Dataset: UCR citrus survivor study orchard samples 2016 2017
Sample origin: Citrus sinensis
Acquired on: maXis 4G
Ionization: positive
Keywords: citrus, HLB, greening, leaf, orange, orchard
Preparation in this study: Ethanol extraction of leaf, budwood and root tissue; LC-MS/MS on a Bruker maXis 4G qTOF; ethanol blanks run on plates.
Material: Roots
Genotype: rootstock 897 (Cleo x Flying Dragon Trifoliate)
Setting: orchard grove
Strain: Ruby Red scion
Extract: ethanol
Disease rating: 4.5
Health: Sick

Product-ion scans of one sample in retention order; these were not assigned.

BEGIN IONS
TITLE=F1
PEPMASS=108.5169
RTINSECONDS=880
77.997 5
79.019 6
86.005 8
87.004 100
88.003 11
90.950 4
91.926 5
92.949 5
96.009 63
97.009 25
98.013 66
99.012 10
101.013 5
102.102 5
105.014 7
105.923 5
106.016 16
107.014 10
END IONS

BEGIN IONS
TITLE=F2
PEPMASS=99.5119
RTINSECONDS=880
77.999 3
78.999 4
79.017 3
83.996 7
88.004 52
89.002 8
92.946 4
92.995 5
96.008 10
97.009 100
98.006 25
END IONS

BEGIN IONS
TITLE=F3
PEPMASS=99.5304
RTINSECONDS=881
76.933 3
87.004 33
88.003 23
88.021 10
89.002 4
89.026 6
92.902 3
94.948 5
96.009 28
96.100 3
97.010 100
97.026 13
98.006 16
END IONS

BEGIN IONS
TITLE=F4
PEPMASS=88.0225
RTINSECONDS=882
85.010 29
86.005 100
END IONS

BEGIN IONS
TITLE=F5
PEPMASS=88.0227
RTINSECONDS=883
77.999 100
86.007 95
END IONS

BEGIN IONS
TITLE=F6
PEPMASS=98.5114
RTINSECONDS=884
74.937 4
77.998 14
82.995 3
86.003 3
86.019 3
87.003 80
87.063 3
88.003 7
89.006 3
90.948 11
95.010 6
96.008 100
97.008 10
END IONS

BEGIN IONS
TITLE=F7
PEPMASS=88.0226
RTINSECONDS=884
78.000 76
86.007 100
86.061 27
END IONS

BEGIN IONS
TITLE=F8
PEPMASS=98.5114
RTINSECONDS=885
77.997 4
86.006 7
87.004 100
88.004 5
90.946 7
95.013 3
96.008 78
97.010 10
END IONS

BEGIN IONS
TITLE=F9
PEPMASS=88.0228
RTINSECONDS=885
77.998 27
86.004 100
END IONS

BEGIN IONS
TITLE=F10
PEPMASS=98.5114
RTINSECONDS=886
77.999 4
83.000 2
86.006 3
87.004 100
90.946 3
95.011 5
96.009 80
97.007 4
END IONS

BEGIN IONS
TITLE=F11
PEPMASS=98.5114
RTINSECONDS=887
86.007 3
87.003 100
88.004 4
90.947 7
95.011 7
96.009 93
97.009 5
END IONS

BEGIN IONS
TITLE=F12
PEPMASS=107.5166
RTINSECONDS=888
76.998 16
86.007 100
87.005 11
88.937 15
95.010 85
96.009 26
96.857 8
97.006 17
98.013 14
98.971 7
99.037 11
103.996 13
104.017 13
104.035 13
105.013 24
END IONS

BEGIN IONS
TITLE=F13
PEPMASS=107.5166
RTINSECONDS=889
85.009 18
86.007 100
87.003 20
95.013 33
96.014 19
97.007 13
104.023 9
END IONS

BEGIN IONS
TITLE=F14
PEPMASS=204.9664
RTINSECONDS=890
108.958 11
114.972 29
128.954 20
131.009 9
134.035 9
146.961 14
147.967 9
158.014 10
160.013 25
172.025 45
175.035 19
178.060 24
185.059 28
186.031 10
187.962 10
191.054 9
192.041 100
204.969 18
END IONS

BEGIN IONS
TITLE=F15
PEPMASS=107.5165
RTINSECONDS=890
86.005 88
86.028 15
86.883 7
87.006 11
87.084 11
93.954 11
94.985 16
95.011 100
97.028 14
99.012 9
104.020 28
END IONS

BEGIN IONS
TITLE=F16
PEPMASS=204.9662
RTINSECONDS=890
119.150 8
128.949 9
139.981 8
145.975 8
155.004 8
158.000 20
160.016 63
161.028 9
163.949 8
172.024 13
174.991 8
175.039 14
178.039 8
181.975 9
185.059 12
192.011 9
192.039 100
204.967 18
END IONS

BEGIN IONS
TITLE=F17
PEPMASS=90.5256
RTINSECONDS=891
77.997 6
79.018 3
87.003 100
88.002 5
88.024 13
END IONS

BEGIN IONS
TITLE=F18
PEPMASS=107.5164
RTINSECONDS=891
86.006 100
87.005 30
87.049 19
88.950 51
95.012 64
95.032 30
97.008 36
97.952 20
99.013 22
END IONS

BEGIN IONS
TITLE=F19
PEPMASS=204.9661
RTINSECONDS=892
109.098 14
114.972 33
116.965 12
136.082 12
139.059 12
146.001 12
159.975 14
160.016 54
169.022 19
171.805 13
172.026 43
176.972 30
181.950 23
183.034 25
183.080 15
185.059 62
188.047 20
192.039 100
END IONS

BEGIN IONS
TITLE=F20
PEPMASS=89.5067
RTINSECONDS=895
77.999 3
86.005 3
87.004 100
END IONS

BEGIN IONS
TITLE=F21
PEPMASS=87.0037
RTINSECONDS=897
84.960 18
87.004 100
END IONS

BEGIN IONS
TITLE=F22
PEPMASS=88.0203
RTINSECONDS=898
77.997 100
79.020 48
81.932 27
84.002 53
88.017 68
END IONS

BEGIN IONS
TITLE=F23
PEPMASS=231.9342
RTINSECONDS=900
91.051 8
132.055 12
147.045 7
156.888 13
160.046 10
163.043 8
168.922 12
170.069 8
174.065 7
186.934 8
187.044 8
188.081 8
195.914 8
204.948 9
208.943 8
226.954 15
229.069 8
230.088 100
END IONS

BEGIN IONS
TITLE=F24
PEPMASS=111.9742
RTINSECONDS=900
77.999 6
81.936 3
87.004 100
88.005 3
90.947 15
96.009 68
97.009 13
98.006 3
99.010 4
99.947 16
100.944 4
105.015 6
106.014 3
107.012 2
109.944 3
END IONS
